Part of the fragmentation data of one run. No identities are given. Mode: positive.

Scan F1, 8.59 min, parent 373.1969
103.039	100
121.092	42
162.098	27
249.042	31
277.063	27
279.170	47
283.173	43
310.346	46
315.097	37
326.864	34
330.083	30
331.083	29
337.162	30
356.873	40

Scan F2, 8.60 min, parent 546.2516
109.060	21
111.035	14
123.111	14
151.073	14
308.037	15
335.181	100
347.888	17
348.090	27
395.147	36
411.147	13
495.844	13
501.156	13
529.406	13
531.259	32

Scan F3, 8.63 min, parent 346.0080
88.934	37
99.083	38
109.051	53
111.079	47
111.127	40
112.090	37
225.247	53
258.020	100
269.068	65
271.098	49
274.049	42
309.001	59
327.160	41
344.181	38

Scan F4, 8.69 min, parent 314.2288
173.982	2
180.990	9
255.874	5
259.039	15
281.134	5
282.165	16
294.079	11
297.178	12
302.211	9
312.238	10
314.226	100

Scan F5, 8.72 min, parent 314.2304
150.017	25
265.998	29
267.864	6
270.037	5
288.194	15
289.053	14
292.965	22
297.134	30
314.226	100

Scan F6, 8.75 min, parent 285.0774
91.045	7
98.994	2
117.052	2
118.060	3
125.012	2
126.019	3
127.022	1
130.052	2
143.095	2
193.110	3
206.098	3
242.198	1
257.070	2
285.077	100

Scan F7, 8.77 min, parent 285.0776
96.080	4
105.060	2
110.998	3
117.056	10
125.017	7
127.035	3
128.133	5
182.979	4
239.986	2
243.037	3
257.076	6
257.151	7
270.069	2
285.078	100

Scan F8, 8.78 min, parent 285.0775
64.048	3
92.047	4
103.044	4
115.013	3
117.046	4
118.058	4
125.011	6
134.093	4
139.963	3
143.055	3
222.105	3
258.093	8
268.990	3
285.078	100

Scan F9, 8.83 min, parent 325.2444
100.075	49
100.991	35
107.084	32
131.077	55
157.099	50
255.182	37
273.198	100
274.191	33
279.077	29
284.070	24
289.254	23
290.199	98
292.130	53
308.069	44

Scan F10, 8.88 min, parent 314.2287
103.097	2
105.063	3
114.952	9
123.115	2
253.763	5
255.144	8
256.151	10
263.053	6
270.104	4
272.096	2
287.142	11
294.762	2
297.135	6
314.228	100

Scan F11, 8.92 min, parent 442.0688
95.004	11
113.020	23
114.029	17
123.025	48
131.027	11
141.997	12
266.039	100
267.038	46
268.021	41
299.867	12
326.956	11
346.005	13
350.065	11
379.909	11

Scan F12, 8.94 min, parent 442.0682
99.009	5
123.023	13
124.020	6
171.015	5
262.083	4
266.040	100
267.028	13
268.031	44
310.048	4
325.969	5
406.041	13
407.030	6
409.726	5
431.321	5

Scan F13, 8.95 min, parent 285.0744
91.045	8
92.059	4
104.044	9
112.988	3
117.060	8
118.059	4
119.075	5
123.002	3
126.011	4
155.046	3
157.132	4
214.925	2
257.076	3
285.075	100

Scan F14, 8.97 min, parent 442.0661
103.031	6
123.027	18
169.992	4
266.037	100
267.037	14
268.035	19

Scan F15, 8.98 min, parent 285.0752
104.047	3
125.008	3
126.999	2
143.056	4
154.086	2
226.839	1
257.088	4
264.193	1
285.075	100

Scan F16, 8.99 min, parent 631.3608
105.069	11
254.192	10
328.156	11
346.008	19
383.289	21
401.295	100
402.304	34
419.314	79
420.343	14
437.328	13
466.910	11
500.191	12
506.909	11
577.345	12

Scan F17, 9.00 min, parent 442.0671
101.018	4
109.039	5
114.001	5
123.019	22
170.000	5
262.052	6
266.033	100
267.047	10
268.037	25
269.084	4
344.054	7
442.071	9

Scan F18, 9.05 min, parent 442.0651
99.001	7
115.011	9
121.089	11
123.023	18
262.042	11
266.039	100
267.036	29
268.038	13
269.843	8
271.831	8
278.950	11
290.035	13
319.218	8
328.978	8

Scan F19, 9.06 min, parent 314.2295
85.040	5
94.131	1
135.113	4
253.941	2
255.151	6
299.287	5
314.229	100

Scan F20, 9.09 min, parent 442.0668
123.843	11
131.032	36
141.022	16
266.031	100
268.031	39
271.009	16
280.123	12
283.116	17
289.113	11
307.254	14
345.026	18
357.840	14
390.033	18
406.062	17

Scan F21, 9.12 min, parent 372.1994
91.048	23
95.007	100
97.022	17
107.045	52
121.067	21
137.094	34
141.015	50
158.045	18
273.152	22
277.108	32
291.144	18
301.144	66
319.156	98
320.144	29

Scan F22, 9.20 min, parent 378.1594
146.939	18
261.254	59
302.184	65
335.108	100
355.993	97

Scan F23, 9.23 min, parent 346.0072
93.063	39
95.044	24
112.093	72
115.992	51
146.982	34
250.977	39
292.222	32
299.103	25
301.077	29
302.012	100
303.053	29
304.960	46
314.062	28
327.210	27

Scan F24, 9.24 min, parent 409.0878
100.072	66
281.056	96
293.082	100
294.785	15
295.135	45
312.123	62
329.816	75
333.069	23
404.677	28

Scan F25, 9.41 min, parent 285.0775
91.047	3
93.056	4
104.035	4
117.039	3
118.065	2
119.065	9
125.009	11
129.040	3
133.033	3
153.049	3
154.040	2
241.049	3
257.073	3
285.076	100

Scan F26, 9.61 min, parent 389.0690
109.044	100
112.112	12
121.040	11
141.031	11
283.074	10
312.036	17
327.070	98
328.076	11
329.067	19
371.049	100
372.053	15
373.047	17
387.286	15
389.072	47

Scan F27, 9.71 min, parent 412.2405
86.084	12
98.978	12
104.101	85
112.118	15
125.004	24
229.199	14
303.101	11
322.863	14
323.977	10
335.182	14
394.232	28
395.248	12
399.489	11
412.246	100

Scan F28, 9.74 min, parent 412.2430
95.042	16
104.099	27
121.038	13
128.022	17
184.068	8
311.153	14
327.840	15
364.838	16
366.106	13
368.709	11
376.115	15
394.233	16
410.372	12
412.241	100

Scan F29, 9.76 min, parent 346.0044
110.066	20
111.083	50
112.095	78
113.104	35
128.952	24
144.974	32
256.047	30
261.968	31
275.023	27
284.870	26
302.019	100
327.199	37
328.170	27
329.137	20

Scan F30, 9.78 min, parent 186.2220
130.146	100
132.961	47

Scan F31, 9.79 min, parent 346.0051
97.070	54
97.982	24
98.075	26
110.040	14
111.105	27
181.066	12
223.163	31
258.021	52
261.955	10
302.018	100
303.017	10
325.101	22
327.212	21
332.866	21

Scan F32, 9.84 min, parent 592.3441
103.036	100
109.103	38
147.069	36
158.804	50
216.001	36
259.919	48
323.159	41
386.081	37
409.921	41
415.181	42
416.351	59
533.022	38
545.090	39
575.293	79

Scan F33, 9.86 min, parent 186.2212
62.500	16
118.549	8
118.947	29
130.155	100

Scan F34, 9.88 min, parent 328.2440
93.964	11
97.959	14
125.977	16
146.077	4
148.990	14
268.229	7
269.168	32
283.173	10
284.015	7
293.077	18
328.246	100

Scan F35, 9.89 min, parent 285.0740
91.048	7
104.039	3
117.049	5
125.013	10
166.088	3
204.126	1
257.076	10
283.061	3
283.192	3
285.076	100

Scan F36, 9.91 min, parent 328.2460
68.061	13
95.078	67
102.942	56
238.865	15
253.045	54
269.169	100
269.288	33
279.063	65
287.049	67
301.003	81
326.079	63
326.160	75

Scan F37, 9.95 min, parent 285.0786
91.046	4
104.066	8
105.026	4
115.015	4
117.051	10
118.052	6
124.984	3
144.080	5
150.011	5
153.071	4
199.039	7
227.053	4
258.085	5
285.077	100

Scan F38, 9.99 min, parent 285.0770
89.033	5
91.050	6
102.042	3
104.065	4
116.046	6
117.053	5
118.056	8
120.063	5
140.030	4
155.020	4
180.074	4
255.075	3
257.078	8
285.078	100

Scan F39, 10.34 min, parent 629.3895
107.078	16
281.207	10
283.254	11
295.237	11
345.995	14
381.316	44
382.325	14
399.330	100
400.324	59
401.311	20
417.336	72
418.330	34
453.351	28
593.354	23

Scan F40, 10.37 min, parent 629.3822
107.085	13
135.116	14
324.083	16
367.951	15
381.301	58
386.304	26
399.314	94
400.314	53
417.337	100
436.333	15
543.304	14
558.341	15
575.342	21
594.360	18

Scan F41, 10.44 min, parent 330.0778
142.114	10
150.040	7
256.037	22
273.058	100
274.059	23
275.054	55
285.051	90
286.801	9
287.063	16
288.040	8
290.052	9
313.056	52
315.048	8
328.093	10

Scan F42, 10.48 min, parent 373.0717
105.091	3
108.000	3
116.964	3
123.024	24
256.029	3
261.077	3
270.254	7
273.031	3
289.888	3
295.907	3
297.054	15
298.057	4
299.046	4
373.072	100

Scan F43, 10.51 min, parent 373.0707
95.027	2
103.043	2
113.070	2
123.027	9
124.022	4
131.079	2
133.980	2
260.083	3
276.066	2
297.062	7
299.143	2
342.067	2
346.029	2
373.072	100

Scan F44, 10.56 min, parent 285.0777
91.051	8
104.044	2
114.003	2
117.046	5
134.061	3
136.991	3
144.061	4
154.035	3
165.106	3
186.024	3
217.852	4
258.086	2
259.068	3
285.074	100

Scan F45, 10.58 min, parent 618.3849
117.019	11
313.186	10
354.990	10
397.734	10
442.350	22
464.055	9
467.091	9
477.824	9
480.795	14
514.776	9
515.928	9
532.985	9
602.144	8
618.379	100

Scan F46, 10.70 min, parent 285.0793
114.962	3
116.041	3
116.962	3
119.075	4
122.990	2
140.003	3
144.056	2
181.116	2
194.962	3
204.116	1
257.075	13
285.077	100

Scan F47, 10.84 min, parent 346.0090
97.078	91
99.085	29
112.103	100
262.940	40
282.110	43
282.231	37
284.114	27
297.980	22
302.022	98
304.058	48
304.194	22
324.088	22
327.199	43
344.202	25

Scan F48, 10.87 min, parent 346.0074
95.073	26
97.076	27
99.091	100
112.103	24
114.975	40
117.107	53
117.955	34
136.078	24
141.091	19
149.927	49
258.924	31
302.027	69
325.867	34
327.196	17

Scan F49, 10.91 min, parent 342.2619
97.094	5
99.083	4
132.098	3
265.766	3
271.049	5
272.864	5
283.187	31
284.183	8
285.283	3
285.958	4
293.095	3
309.855	5
327.196	12
342.264	100

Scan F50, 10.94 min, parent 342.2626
99.956	3
103.034	7
111.084	2
125.090	3
126.985	3
147.193	3
269.131	3
283.185	23
284.186	5
295.896	3
298.031	2
301.138	2
327.230	4
342.259	100

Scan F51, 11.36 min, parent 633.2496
255.114	3
264.101	4
271.151	6
281.124	4
283.101	4
285.114	4
299.137	21
308.175	4
323.159	5
326.123	4
394.934	3
429.152	4
478.193	4
633.255	100

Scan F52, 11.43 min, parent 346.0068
99.091	50
106.034	36
111.102	28
112.096	100
130.997	38
133.084	23
258.016	27
297.087	20
299.034	39
300.028	25
302.023	71
303.023	36
319.816	36
344.018	17

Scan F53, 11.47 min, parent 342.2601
102.964	5
112.092	6
124.114	7
260.073	8
283.195	13
284.186	9
290.975	5
296.286	7
303.166	3
325.974	7
327.195	7
340.061	5
340.227	8
342.258	100

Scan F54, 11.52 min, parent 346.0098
97.070	42
112.100	90
113.101	33
114.932	34
137.955	32
199.994	33
258.033	49
273.187	36
277.219	31
302.013	100
302.875	30
327.278	43
344.275	56
346.009	41

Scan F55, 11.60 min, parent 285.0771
91.047	4
97.048	3
103.070	4
103.995	2
116.002	1
117.051	3
118.064	5
119.090	3
126.016	5
154.083	3
228.747	1
249.149	3
257.210	2
285.077	100

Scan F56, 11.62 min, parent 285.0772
90.041	3
91.048	5
104.049	3
116.943	3
117.062	3
125.038	3
127.016	3
133.069	3
143.055	4
147.064	3
162.113	3
194.105	3
257.086	4
285.076	100

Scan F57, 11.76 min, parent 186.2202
116.972	61
119.965	34
130.156	100
186.223	37

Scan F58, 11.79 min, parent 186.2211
116.966	53
118.014	8
130.155	100
131.157	37
133.042	5
157.885	5

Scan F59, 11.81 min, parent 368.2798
91.048	6
101.071	12
283.893	11
285.006	8
288.908	7
309.202	13
324.025	5
325.002	8
334.258	6
344.834	8
346.942	9
349.830	7
351.233	7
368.283	100

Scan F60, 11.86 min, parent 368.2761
109.098	7
110.096	7
133.142	7
265.018	6
275.226	3
277.074	7
282.150	3
296.926	2
309.075	5
323.153	4
324.006	11
324.115	8
345.737	3
368.273	100

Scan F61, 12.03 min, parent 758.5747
105.063	22
130.094	19
312.237	21
338.184	28
342.149	19
345.997	19
411.862	20
458.981	18
475.263	19
480.273	19
518.734	19
534.665	26
595.809	20
758.573	100

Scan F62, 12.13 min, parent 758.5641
339.193	11
423.795	9
433.807	9
445.197	10
463.921	9
467.174	16
473.824	9
501.863	9
502.195	11
544.725	9
549.780	10
600.796	10
733.007	11
758.567	100

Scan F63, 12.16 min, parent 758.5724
104.109	7
124.992	7
335.146	7
369.021	7
427.794	7
433.062	8
510.509	9
524.777	7
543.843	8
553.298	8
579.511	9
744.717	8
756.533	12
758.562	100

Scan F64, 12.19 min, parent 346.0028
97.073	19
112.100	78
133.077	22
258.048	22
262.954	29
284.851	29
285.204	27
286.979	21
295.249	21
299.887	37
302.032	100
302.901	21
327.190	31
344.266	76

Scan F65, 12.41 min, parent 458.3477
103.033	3
109.111	3
125.090	2
193.077	2
261.243	2
297.257	3
315.250	12
316.264	2
346.879	2
354.269	2
376.154	2
381.256	3
455.291	2
458.344	100

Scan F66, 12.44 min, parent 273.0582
94.066	5
95.027	2
99.003	3
100.012	3
110.991	3
116.993	4
136.001	7
137.999	4
142.057	4
154.971	1
163.995	3
168.024	10
269.108	1
273.055	100

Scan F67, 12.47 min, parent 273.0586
96.930	2
97.016	1
100.013	8
101.013	4
116.972	1
136.043	4
146.069	4
151.057	1
177.023	10
187.080	3
273.056	100

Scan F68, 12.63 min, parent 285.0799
91.068	4
117.051	4
118.053	6
119.065	2
125.008	3
222.120	2
256.065	2
257.921	1
258.087	3
259.084	2
268.271	2
285.077	100

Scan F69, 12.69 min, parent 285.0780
89.033	2
91.067	3
103.050	3
104.042	3
105.054	3
115.015	3
116.048	3
141.015	4
143.055	3
149.997	3
172.062	3
257.086	4
268.254	3
285.076	100

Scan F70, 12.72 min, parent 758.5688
119.126	6
120.079	9
124.992	25
310.161	7
313.158	7
340.216	7
342.136	6
411.253	7
494.963	7
503.894	6
562.844	6
618.305	7
632.237	8
758.562	100

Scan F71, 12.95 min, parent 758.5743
96.076	6
104.097	5
124.996	8
130.061	6
286.076	6
298.139	5
385.156	6
388.149	5
406.073	6
497.927	6
544.242	7
605.883	7
756.597	7
758.564	100

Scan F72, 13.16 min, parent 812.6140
98.050	98
105.106	76
120.077	85
275.178	65
296.013	69
350.995	71
367.990	85
394.144	65
406.711	74
414.205	100
465.325	65
482.287	61
489.837	66
592.360	61

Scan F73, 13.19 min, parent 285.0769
89.030	3
98.994	10
100.006	4
104.048	4
109.065	3
116.068	3
118.061	4
125.011	3
127.007	4
211.896	3
220.253	3
257.085	7
258.081	3
285.075	100

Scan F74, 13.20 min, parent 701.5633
86.093	63
170.893	45
184.073	100
287.868	48
290.951	48
340.294	45
423.822	46
439.849	55
452.843	50
460.748	51
501.800	54
511.069	51
614.873	51
671.352	49

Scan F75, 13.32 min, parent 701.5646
184.073	100
215.956	48
262.243	47
347.037	46
385.999	59
420.104	47
452.718	45
466.979	43
467.182	45
484.048	44
502.817	46
604.240	65
637.935	54
665.001	41

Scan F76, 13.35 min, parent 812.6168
104.113	63
110.086	80
138.062	62
387.933	67
410.232	72
414.265	58
431.225	100
432.979	65
473.173	73
503.167	90
671.320	68
700.908	70
733.358	60
792.902	57

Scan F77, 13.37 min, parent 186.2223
95.101	14
113.963	27
116.964	23
118.957	29
130.156	100
131.160	19
133.973	40
186.223	24

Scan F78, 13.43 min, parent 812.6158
104.103	91
189.865	68
310.001	57
321.107	93
342.143	70
352.154	86
359.133	68
386.221	68
468.774	91
469.307	61
485.232	100
492.186	61
503.212	63
595.171	64

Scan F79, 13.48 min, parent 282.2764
108.074	90
109.090	71
113.974	62
116.977	81
200.855	85
257.081	79
271.096	98
279.140	33
282.272	100

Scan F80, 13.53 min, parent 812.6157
104.108	58
244.096	38
352.139	36
402.045	37
406.175	35
444.264	42
468.301	66
572.127	46
658.745	35
710.287	46
722.940	34
763.287	37
808.994	38
812.623	100

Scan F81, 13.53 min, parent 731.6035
104.102	23
301.242	15
390.095	24
403.221	14
411.266	17
481.332	13
493.859	17
498.366	14
514.866	15
649.916	14
659.944	18
689.281	14
729.561	15
731.602	100

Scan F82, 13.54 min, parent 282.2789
77.901	64
95.074	50
118.088	28
122.996	53
138.004	94
173.081	42
185.222	20
257.078	39
267.005	12
280.118	100

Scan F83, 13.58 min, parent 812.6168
124.033	26
129.102	24
138.056	30
282.118	29
380.878	25
388.856	24
426.229	45
435.999	23
540.295	30
636.799	28
691.374	29
732.769	34
784.826	24
812.625	100

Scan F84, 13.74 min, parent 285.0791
98.990	71
104.044	90
117.054	69
125.005	56
163.050	83
164.060	69
184.057	69
193.090	100
257.072	27
259.095	75
269.032	60
271.026	58

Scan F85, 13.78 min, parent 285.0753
91.048	5
116.047	4
122.987	3
125.011	4
126.021	3
128.060	4
129.020	3
149.041	3
228.058	4
253.040	2
257.077	7
259.076	4
269.113	4
285.079	100

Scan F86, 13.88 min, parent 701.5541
104.102	11
124.992	21
283.171	6
310.092	7
342.002	7
369.066	7
399.935	6
465.865	7
493.014	7
568.765	6
584.766	10
588.011	6
651.116	6
701.552	100

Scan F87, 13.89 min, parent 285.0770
104.044	11
117.053	4
118.066	3
119.059	3
122.996	2
127.004	4
193.095	4
252.968	4
257.092	7
257.874	1
259.062	2
267.949	2
269.095	1
285.078	100

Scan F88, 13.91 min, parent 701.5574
104.102	12
124.990	11
306.256	6
447.049	6
464.140	6
502.348	6
564.297	10
586.151	6
588.902	7
606.838	7
612.207	7
643.021	7
662.990	6
701.554	100

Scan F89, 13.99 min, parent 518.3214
104.102	35
105.110	2
107.926	3
124.997	13
311.248	2
344.249	3
457.224	39
458.230	16
500.294	12
501.024	2
501.291	3
502.340	3
516.307	27
518.325	100

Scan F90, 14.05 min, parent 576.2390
104.101	100
115.960	41
315.954	34
322.008	84
327.869	39
350.822	43
367.922	48
374.019	50
385.171	37
392.082	41
402.863	35
438.940	44
511.135	35
516.305	49

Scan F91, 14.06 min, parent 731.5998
104.102	20
298.171	9
325.160	9
339.001	11
494.331	14
495.320	15
498.492	11
560.943	10
566.721	10
603.682	11
645.777	9
713.602	16
729.607	11
731.607	100

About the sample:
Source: Homo sapiens
Instrument: micrOTOF-Q II
Method: reverse phase C18, ESI positive, micrOTOF-Q II
Clinical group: COVID-19 (SARS-CoV-2), hospitalized
Material: blood
Extract: acetonitrile-methanol (1:1)
Title: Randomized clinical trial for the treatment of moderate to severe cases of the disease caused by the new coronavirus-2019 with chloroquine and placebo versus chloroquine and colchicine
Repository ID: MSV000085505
